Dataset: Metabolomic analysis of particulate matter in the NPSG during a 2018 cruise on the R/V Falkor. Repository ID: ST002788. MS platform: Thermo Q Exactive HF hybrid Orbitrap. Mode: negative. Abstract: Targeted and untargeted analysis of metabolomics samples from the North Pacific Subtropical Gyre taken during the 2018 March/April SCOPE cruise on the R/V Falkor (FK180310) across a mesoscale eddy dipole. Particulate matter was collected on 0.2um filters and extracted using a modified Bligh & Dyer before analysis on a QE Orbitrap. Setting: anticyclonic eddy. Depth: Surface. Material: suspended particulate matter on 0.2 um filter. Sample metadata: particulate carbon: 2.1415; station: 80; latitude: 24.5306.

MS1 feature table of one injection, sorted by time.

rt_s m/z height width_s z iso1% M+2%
526 254.939 8.2e4 39 - - -
526 137.940 5.7e4 27 - - -
527 124.051 1.2e5 6 - - -
528 261.098 5.4e4 16 - - -
528 61.005 5.1e4 15 - - -
531 84.008 5.3e4 26 - - -
532 247.119 6.2e4 26 - - -
533 96.921 2.2e5 68 - - -
533 227.357 6.8e4 16 - - -
534 248.054 6.4e4 37 - - -
535 61.017 2.1e5 5 - - -
536 60.967 1.1e5 5 - - -
538 123.901 3.8e5 4 - - -
538 87.971 3.7e5 12 - - -
538 286.912 2.5e5 4 - - -
538 232.925 1.9e5 5 - - -
538 172.957 9.6e4 8 - - -
538 229.108 5.1e4 11 - - -
541 144.056 7.7e4 9 - - -
541 271.119 5.3e4 19 - - -
541 347.172 5.0e4 21 - - -
542 83.024 6.1e5 10 - - -
542 65.013 1.8e5 6 - - -
542 122.035 1.7e5 5 - - -
542 90.009 1.0e5 15 - - -
542 69.008 7.7e4 4 - - -
542 150.066 5.2e4 14 - - -
544 136.880 1.6e5 46 - - -
544 263.114 9.7e4 21 - - -
548 131.035 1.8e5 4 - - -
548 133.051 1.4e5 6 - - -
548 116.024 7.5e4 17 - - -
548 172.062 6.4e4 21 - - -
549 154.017 9.1e4 18 - - -
550 167.020 2.9e5 20 - - -
550 61.001 8.9e4 12 - - -
550 215.033 7.5e4 28 - - -
552 136.862 2.8e5 4 - - -
552 286.912 1.3e5 6 - - -
552 125.899 1.1e5 9 - - -
554 499.657 8.6e4 14 - - -
554 286.107 7.3e4 9 - - -
554 677.666 7.2e4 18 - - -
554 245.043 5.5e4 18 - - -
556 353.988 8.6e4 14 - - -
556 625.994 7.8e4 11 - - -
556 436.488 6.6e4 15 - - -
556 466.984 5.7e4 7 - - -
556 178.949 5.6e4 14 - - -
557 144.969 3.8e5 22 - - -
557 106.922 1.5e5 24 - - -
557 108.919 1.5e5 21 - - -
557 246.982 1.2e5 19 - - -
557 357.982 1.0e5 15 - - -
557 299.986 9.4e4 12 - - -
557 135.029 7.7e4 27 - - -
557 641.664 6.6e4 8 - - -
557 569.996 6.5e4 10 - - -
557 641.000 6.4e4 13 - - -
557 435.490 5.5e4 22 - - -
557 605.662 5.4e4 11 - - -
557 197.973 4.5e5 21 - - -
557 694.668 2.3e5 12 - - -
557 462.990 2.0e5 18 1 47 73
557 836.675 1.7e5 15 3 87 -
557 160.841 1.7e5 4 - - -
557 696.665 1.3e5 11 - - -
557 693.336 1.2e5 13 - - -
557 839.338 1.2e5 13 - - -
557 460.993 1.1e5 18 - - -
557 407.989 1.0e5 13 - - -
557 515.992 9.7e4 9 - - -
557 676.334 9.4e4 4 - - -
557 461.991 8.8e4 14 - - -
557 659.999 8.7e4 5 - - -
557 597.495 8.6e4 16 - - -
557 491.489 8.4e4 12 - - -
557 659.332 8.4e4 8 - - -
557 624.996 8.1e4 5 - - -
557 802.007 7.6e4 12 - - -
557 697.996 7.4e4 13 - - -
557 411.983 7.0e4 12 - - -
557 834.679 6.8e4 7 3 117 -
557 840.669 6.7e4 12 3 84 -
557 130.956 6.7e4 12 - - -
557 783.673 6.7e4 8 3 96 -
557 622.998 6.7e4 20 - - -
557 358.980 6.6e4 11 - - -
557 766.671 5.2e4 12 - - -
557 730.005 5.2e4 23 - - -
557 640.333 5.0e4 15 - - -
558 838.007 2.7e5 13 1 41 54
558 328.484 2.2e5 16 - - -
558 330.482 2.1e5 15 - - -
558 356.983 1.9e5 15 - - -
558 354.986 1.6e5 13 - - -
558 694.002 1.6e5 10 1 27 99
558 327.486 1.1e5 9 - - -
558 785.004 1.0e5 11 1 43 47
558 382.486 8.8e4 8 - - -
